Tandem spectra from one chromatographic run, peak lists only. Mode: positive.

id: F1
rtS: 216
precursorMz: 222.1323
mz_array: [95.0558,67.0198,81.0374,109.0731,79.0217,91.0239,93.0396,107.0568,147.0565,119.0573,58.0296,128.0377,65.0034,141.0518,96.0587,94.0467,140.0464,105.0398,110.0764,108.0596,222.1325,80.0301]
intensity_array: [999,333,327,327,121,120,117,114,73,68,43,40,37,37,35,33,28,27,27,25,23,20]

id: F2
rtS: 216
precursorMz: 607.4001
mz_array: [142.0625,255.1567,114.0642,340.2505,453.3393,196.1150,227.1595,454.3423,143.0659,256.1601,341.2540,86.0653,115.0677,368.2472]
intensity_array: [999,535,423,337,315,167,100,91,80,73,67,35,26,21]

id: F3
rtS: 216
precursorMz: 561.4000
mz_array: [222.1326,335.2236,223.1358,196.1149,194.1353,336.2273,448.3119,561.4002]
intensity_array: [999,329,139,119,107,73,58,34]

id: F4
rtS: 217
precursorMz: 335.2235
mz_array: [222.1329,194.1354,109.0735,95.0557,223.1358,114.0642,81.0381,67.0193,137.0718,93.0397,195.1385,96.0610,142.0630]
intensity_array: [999,272,228,204,104,50,43,39,31,24,23,23,23]

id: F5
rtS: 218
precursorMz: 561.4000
mz_array: [222.1326,335.2239,223.1358,196.1150,194.1354,336.2275,448.3129,561.4000]
intensity_array: [999,339,146,128,107,74,60,34]

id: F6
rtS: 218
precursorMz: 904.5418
mz_array: [403.2531,404.2564,100.0829,776.4985,248.1505,276.1472,501.3411,777.5016,340.2509,290.1208,516.3406,134.0717,343.1931,120.0542,405.2595,502.3434,629.3843,213.1794,778.5056]
intensity_array: [999,265,240,164,116,109,100,83,77,63,59,48,44,40,39,32,31,24,23]

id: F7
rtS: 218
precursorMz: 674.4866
mz_array: [222.1326,335.2239,448.3127,223.1358,336.2270,196.1146,194.1356,674.4865,449.3152,561.4001]
intensity_array: [999,533,173,153,125,105,78,47,47,31]

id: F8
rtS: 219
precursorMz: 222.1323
mz_array: [95.0557,81.0381,67.0197,109.0732,79.0220,93.0403,107.0579,105.0422,91.0234,119.0585,65.0046,128.0361,95.0195,94.0453,80.0290,110.0760,68.0244,115.0256,58.0313,103.0303,69.0353,147.0555]
intensity_array: [999,442,401,380,164,133,106,96,92,60,55,51,45,45,43,34,27,27,26,25,25,24]

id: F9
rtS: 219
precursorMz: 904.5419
mz_array: [403.2532,404.2563,100.0830,776.4985,248.1505,276.1471,501.3411,777.5024,340.2508,290.1206,516.3412,134.0718,343.1931,405.2592,120.0543,502.3444,629.3852,213.1792,778.5054]
intensity_array: [999,266,241,170,115,105,101,85,78,62,61,48,44,39,37,31,31,23,22]

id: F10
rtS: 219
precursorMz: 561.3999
mz_array: [222.1326,335.2238,223.1358,196.1151,194.1355,336.2268,448.3141,561.4006,197.1191]
intensity_array: [999,323,150,124,108,67,56,28,21]

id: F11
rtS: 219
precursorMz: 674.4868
mz_array: [222.1327,335.2240,223.1362,448.3122,336.2271,196.1149,194.1354,449.3164,674.4854,561.3997]
intensity_array: [999,497,166,159,112,97,76,47,40,21]

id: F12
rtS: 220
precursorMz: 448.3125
mz_array: [120.0544,222.1328,134.0716,100.0829,248.1512,86.0648,335.2233,194.1360,223.1365,114.0641,185.1456,216.1221,142.0622,403.2526,343.1936,374.2366,213.1437,135.0747,121.0577,213.1789,196.1140,371.2233]
intensity_array: [999,934,885,406,221,172,139,135,129,112,102,81,79,79,73,70,66,61,54,48,47,46]

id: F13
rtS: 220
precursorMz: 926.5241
mz_array: [926.5238,609.3984,651.3676,437.2368]
intensity_array: [999,9,7,6]

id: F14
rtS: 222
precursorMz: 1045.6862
mz_array: [326.1981,1045.6862,294.1702,213.1065,327.2012,1013.6598,142.0625,817.5358,144.0420,1014.6629,196.1147,439.2873,211.1270,720.4825,181.0773,818.5399,340.2140,295.1729,607.3964,185.1091,126.0289,100.0830]
intensity_array: [999,552,351,261,171,145,119,118,115,88,82,78,73,65,61,60,58,57,56,51,49,44]

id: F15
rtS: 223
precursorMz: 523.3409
mz_array: [193.1038,116.0438,492.3293,142.0625,144.0420,493.3331,137.0350,306.1960,194.1074,304.1907,294.1698,197.1095,225.1073,114.0641,402.2569,211.1185,326.1978,213.1065,257.1351,402.7566,161.0746,70.0313]
intensity_array: [999,752,599,281,182,180,164,141,137,135,134,126,126,120,117,102,100,87,72,63,63,62]

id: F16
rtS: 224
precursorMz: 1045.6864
mz_array: [326.1980,1045.6857,294.1702,213.1064,327.2010,1013.6599,142.0628,144.0419,817.5363,1014.6634,196.1147,211.1275,439.2871,340.2147,720.4819,607.3961,295.1741,818.5385,181.0782,969.6682,185.1091,126.0291]
intensity_array: [999,683,342,266,179,176,137,134,120,99,88,88,80,74,63,63,60,57,53,51,49,48]

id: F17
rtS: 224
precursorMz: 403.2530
mz_array: [120.0541,105.0049,105.0412,100.0830,248.1503,303.1278,191.1235,251.0925,257.2125,121.0588,217.1425,203.1239,329.1434,273.2099,103.0251,225.0763,192.1278,249.1526,163.1261,173.1115,107.0558,258.2160]
intensity_array: [999,468,411,347,215,106,102,93,92,77,75,64,54,53,53,48,48,43,43,39,38,37]

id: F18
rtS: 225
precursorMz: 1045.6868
mz_array: [326.1981,1045.6857,294.1701,213.1065,327.2012,1013.6588,144.0421,142.0626,817.5352,1014.6639,211.1270,439.2879,196.1144,340.2142,818.5391,607.3959,720.4816,969.6689,295.1729,181.0777,185.1088,407.2601]
intensity_array: [999,679,353,288,185,155,141,134,131,99,85,75,73,69,67,59,59,58,57,56,54,50]

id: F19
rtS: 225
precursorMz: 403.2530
mz_array: [120.0544,105.0053,100.0831,105.0414,248.1507,121.0577,251.0919,303.1266,163.1259,191.1249,257.2119,216.1223,258.2173,192.1269,217.1424,273.2086,275.2268,117.0425,147.0948,203.1254,95.0547,225.0761]
intensity_array: [999,424,355,335,180,127,116,111,87,85,77,57,52,43,42,39,38,35,33,33,32,32]

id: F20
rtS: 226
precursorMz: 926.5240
mz_array: [926.5236,609.3995,651.3694]
intensity_array: [999,9,8]

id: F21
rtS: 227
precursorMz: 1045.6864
mz_array: [326.1980,1045.6864,294.1698,213.1063,327.2005,1013.6588,144.0422,142.0627,817.5362,211.1272,1014.6602,210.1319,439.2864,340.2148,720.4828,607.3948,818.5383,185.1089,295.1727,100.0828,407.2592,181.0776]
intensity_array: [999,635,358,275,174,145,140,139,124,94,87,80,76,70,65,59,59,58,55,52,51,50]

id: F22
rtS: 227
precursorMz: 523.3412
mz_array: [193.1038,116.0435,492.3295,142.0624,144.0418,137.0354,194.1069,304.1912,114.0640,493.3321,225.1068,197.1106,294.1695,211.1188,213.1063,402.2549,326.1956,320.2120,257.1369,480.2905,161.0754,70.0312]
intensity_array: [999,760,535,349,214,184,172,156,153,148,133,123,116,97,90,89,85,81,74,72,67,66]

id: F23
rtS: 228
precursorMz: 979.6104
mz_array: [337.2397,224.1486,338.2429,225.1520,324.2185,547.3827,437.3076,339.2453,196.1513]
intensity_array: [999,550,217,81,54,50,49,25,23]

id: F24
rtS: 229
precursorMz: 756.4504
mz_array: [324.2189,437.3079,211.1272,325.2220,126.0293,438.3100,628.4064,196.1149,274.1317,142.0622,195.1299,629.4093,212.1303,470.2514,86.0651,98.0302,123.0910,193.1151,299.1528,326.2249,239.1242,439.3147]
intensity_array: [999,630,401,192,171,170,135,113,73,59,57,56,52,49,48,44,41,26,26,26,25,22]

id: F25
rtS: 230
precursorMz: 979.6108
mz_array: [337.2396,224.1486,338.2429,225.1515,547.3829,324.2188,437.3072,339.2457,196.1514,660.4706]
intensity_array: [999,566,219,80,58,54,48,25,21,20]

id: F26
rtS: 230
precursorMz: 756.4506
mz_array: [324.2184,437.3073,211.1270,325.2219,438.3103,126.0291,628.4060,196.1137,142.0620,274.1324,212.1305,98.0301,629.4127,195.1301,86.0654,439.3101,326.2258,193.1161,255.1551,280.2257,239.1247]
intensity_array: [999,690,435,222,188,185,130,97,70,60,52,48,43,39,30,29,23,23,21,21,20]

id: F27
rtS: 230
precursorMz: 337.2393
mz_array: [224.1482,139.0866,196.1510,121.0744,225.1524,95.0557,93.0398,111.0897,91.0227,97.0360,114.0652,105.0427,222.1306,194.0445,81.0379,335.2342,140.0913,107.0583,182.0452,69.0349,117.0427,235.0762]
intensity_array: [999,273,226,165,125,75,74,68,65,62,56,54,52,46,46,46,44,44,43,43,40,36]

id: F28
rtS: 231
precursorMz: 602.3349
mz_array: [530.3794,531.3829,444.3042,566.3570,445.3081,306.1569,278.1604,532.3845,568.3555,236.1102,567.3600,210.1294,307.1630,602.3349]
intensity_array: [999,310,279,127,73,67,63,50,42,38,38,33,29,25]

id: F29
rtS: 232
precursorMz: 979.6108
mz_array: [337.2394,224.1484,338.2425,225.1517,324.2184,547.3840,437.3073,339.2460,196.1513,548.3872]
intensity_array: [999,554,224,79,56,54,48,27,22,21]

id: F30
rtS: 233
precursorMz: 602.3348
mz_array: [530.3795,531.3826,444.3038,566.3565,445.3078,278.1602,306.1567,532.3857,236.1105,567.3596,568.3547,210.1294,602.3341,307.1629]
intensity_array: [999,294,281,124,73,55,54,52,46,40,39,33,23,22]

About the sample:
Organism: Moorena bouillonii
MS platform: impact HD
Study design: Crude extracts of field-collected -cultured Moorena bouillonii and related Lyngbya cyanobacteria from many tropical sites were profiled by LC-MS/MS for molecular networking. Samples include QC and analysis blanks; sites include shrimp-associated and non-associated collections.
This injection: shrimp association: nonshrimp; extract: dichloromethane-methanol (2:1); latitude and longitude as deposited: 13.44 N, 144.64 E; material: cyanobacterial biomass; setting: Guam
Title: Moorena bouillonii extracts
